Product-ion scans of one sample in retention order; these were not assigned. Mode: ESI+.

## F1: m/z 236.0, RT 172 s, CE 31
223.0 <480> 219.1 <133> 218.2 <439> 217.2 <232> 209.1 <134> 207.0 <391>
205.0 <999> 204.4 <145> 201.0 <306> 193.2 <122> 191.1 <146> 189.0 <126>
179.1 <339> 86.3 <234>

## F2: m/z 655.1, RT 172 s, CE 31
645.8 <91> 644.8 <999> 631.1 <51> 630.2 <48> 627.6 <71> 615.1 <133>
577.2 <70> 567.0 <86> 559.1 <54> 552.7 <42> 511.4 <82> 483.9 <101>
478.2 <58> 201.0 <36>

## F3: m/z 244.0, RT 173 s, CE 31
226.9 <68> 199.0 <20> 198.1 <999>

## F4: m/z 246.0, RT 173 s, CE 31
228.9 <97> 227.9 <13> 201.0 <59> 200.0 <999> 199.0 <81> 198.0 <16>

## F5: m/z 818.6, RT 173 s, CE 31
805.2 <107> 793.7 <676> 768.5 <999> 767.8 <155> 764.4 <171> 763.7 <125>
755.5 <407> 736.6 <102> 687.4 <108> 681.4 <106> 644.8 <746> 560.3 <105>
559.2 <174> 478.2 <141>

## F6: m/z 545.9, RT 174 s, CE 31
536.2 <513> 532.7 <325> 525.6 <340> 522.1 <498> 518.7 <160> 515.8 <821>
512.1 <208> 511.4 <522> 502.4 <174> 499.0 <292> 484.0 <999> 478.1 <171>
476.6 <332> 460.2 <161>

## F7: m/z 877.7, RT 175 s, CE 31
840.9 <550> 833.3 <366> 832.3 <452> 830.9 <611> 824.5 <541> 792.3 <394>
791.6 <653> 726.7 <999> 726.1 <538> 717.1 <498> 699.2 <311> 693.4 <816>
665.6 <507> 518.1 <521>

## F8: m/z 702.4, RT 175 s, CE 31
693.4 <143> 687.2 <109> 684.3 <188> 683.6 <94> 682.3 <212> 678.8 <113>
667.2 <104> 666.2 <648> 665.4 <999> 664.7 <473> 649.7 <136> 644.4 <83>
600.1 <103> 518.1 <126>

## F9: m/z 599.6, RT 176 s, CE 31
590.5 <389> 586.2 <367> 569.7 <51> 568.7 <999> 563.1 <136> 562.0 <70>
546.2 <64> 538.4 <270> 534.1 <82> 528.2 <43> 493.3 <79> 416.3 <62>
245.2 <216> 217.2 <74>

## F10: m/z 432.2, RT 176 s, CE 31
415.2 <999>

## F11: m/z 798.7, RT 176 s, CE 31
787.7 <507> 786.9 <999> 780.9 <312> 760.5 <384> 755.1 <318> 754.3 <327>
753.0 <534> 739.1 <389> 717.4 <668> 691.3 <431> 675.4 <237> 674.3 <240>
563.1 <227> 550.0 <247>

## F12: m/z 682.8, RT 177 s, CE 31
674.1 <351> 673.2 <201> 660.2 <294> 617.2 <433> 612.8 <445> 611.2 <387>
605.9 <589> 578.2 <245> 568.6 <999> 562.6 <199> 493.3 <263> 449.2 <235>
263.0 <654> 235.2 <742>

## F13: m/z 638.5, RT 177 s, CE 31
629.4 <313> 613.4 <217> 609.4 <210> 606.8 <536> 601.1 <999> 600.4 <292>
595.7 <382> 591.5 <573> 569.0 <321> 564.4 <795> 563.8 <896> 558.1 <270>
529.3 <216> 488.7 <294>

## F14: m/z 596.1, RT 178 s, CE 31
586.9 <303> 586.1 <34> 583.1 <120> 582.5 <226> 564.1 <999> 562.9 <95>
557.9 <64> 546.2 <49> 534.9 <248> 528.2 <38> 488.6 <62> 416.3 <74>
245.0 <162> 217.1 <55>

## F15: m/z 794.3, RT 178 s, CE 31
782.7 <999> 782.0 <597> 776.5 <244> 759.2 <280> 755.6 <378> 749.7 <396>
748.5 <328> 732.2 <297> 712.8 <838> 706.8 <205> 691.3 <380> 674.3 <272>
563.2 <258> 543.1 <249>

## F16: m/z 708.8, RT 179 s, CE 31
696.8 <358> 679.1 <221> 675.7 <639> 671.3 <147> 665.7 <163> 664.9 <457>
659.2 <337> 594.4 <229> 578.3 <351> 496.4 <241> 495.3 <999> 465.4 <148>
336.3 <503> 237.2 <669>

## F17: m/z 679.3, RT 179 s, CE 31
668.4 <303> 665.7 <195> 655.7 <405> 613.7 <613> 609.3 <425> 606.5 <194>
600.9 <764> 578.2 <152> 564.4 <617> 563.8 <999> 558.1 <269> 449.3 <167>
263.1 <603> 235.1 <691>

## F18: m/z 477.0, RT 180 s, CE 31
466.3 <147> 455.3 <102> 450.9 <90> 449.3 <46> 426.8 <41> 423.4 <999>
416.2 <110> 346.3 <624> 338.4 <59> 337.5 <201> 332.1 <48> 268.2 <106>
259.4 <52> 245.1 <75>

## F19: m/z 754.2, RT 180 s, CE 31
745.0 <126> 741.1 <105> 738.9 <219> 708.3 <396> 707.6 <193> 704.3 <977>
702.3 <95> 670.1 <362> 651.1 <112> 630.3 <131> 596.4 <148> 577.3 <144>
559.4 <999> 478.2 <167>

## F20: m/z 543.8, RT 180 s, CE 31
531.0 <243> 512.9 <488> 506.4 <318> 504.1 <462> 492.1 <363> 455.1 <234>
448.9 <802> 440.2 <398> 434.7 <395> 426.8 <243> 426.1 <543> 423.3 <999>
263.0 <650> 235.1 <538>

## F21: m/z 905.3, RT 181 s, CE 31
893.5 <745> 892.4 <104> 891.6 <122> 859.5 <379> 853.5 <108> 845.7 <999>
845.0 <820> 836.3 <264> 817.9 <815> 812.4 <220> 811.6 <143> 806.2 <105>
794.0 <135> 732.2 <209>

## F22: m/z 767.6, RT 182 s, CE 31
756.8 <330> 756.1 <622> 755.4 <999> 752.3 <271> 736.6 <518> 727.7 <239>
687.5 <429> 681.6 <444> 674.2 <516> 663.5 <243> 644.8 <923> 570.6 <378>
556.5 <208> 521.0 <453>

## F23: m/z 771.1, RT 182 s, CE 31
745.9 <43> 726.5 <999> 724.1 <90> 720.6 <79> 717.9 <57> 717.1 <218>
716.5 <47> 699.0 <54> 695.2 <41> 693.6 <463> 692.9 <50> 649.7 <43>
608.3 <112> 600.0 <37>

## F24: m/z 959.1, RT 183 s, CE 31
942.6 <489> 920.4 <999> 919.6 <645> 915.9 <439> 899.3 <381> 898.5 <429>
888.8 <707> 887.3 <352> 877.3 <407> 853.2 <446> 793.5 <355> 763.4 <358>
663.9 <338> 644.8 <479>

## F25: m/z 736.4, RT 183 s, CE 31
717.5 <999> 712.7 <235> 682.9 <689> 679.3 <602> 660.5 <200> 605.6 <386>
569.1 <529> 568.4 <514> 563.9 <267> 547.2 <182> 476.1 <309> 448.1 <233>
431.2 <204> 377.2 <389>

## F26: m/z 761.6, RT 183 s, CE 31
748.4 <393> 717.3 <451> 711.5 <999> 710.8 <161> 706.9 <226> 679.4 <310>
630.3 <163> 605.7 <215> 577.1 <240> 569.3 <234> 568.5 <380> 560.2 <152>
559.2 <334> 478.3 <195>

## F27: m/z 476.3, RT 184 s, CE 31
459.2 <999>

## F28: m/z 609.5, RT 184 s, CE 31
600.4 <80> 599.4 <472> 597.1 <73> 595.3 <308> 577.2 <195> 570.6 <129>
568.7 <999> 566.4 <99> 565.6 <110> 559.2 <115> 538.4 <184> 532.2 <76>
495.6 <96> 478.2 <95>

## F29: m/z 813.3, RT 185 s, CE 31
791.5 <313> 790.9 <233> 779.6 <77> 778.5 <163> 766.5 <189> 726.4 <999>
720.3 <65> 717.4 <174> 716.8 <145> 693.5 <546> 684.1 <54> 649.6 <57>
600.1 <52> 537.6 <63>

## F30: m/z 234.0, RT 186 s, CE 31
217.1 <999>

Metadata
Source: Rattus norvegicus
Acquired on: Thermo Q Exactive Orbitrap
This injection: method: positive mode, reversed phase C18-PFP; material: brain tissue; chromatography: Reversed phase; ACE Excel 2 C18-PFP (100 x 2.1mm, 2um)
Study: Cocaine administration and withdrawal
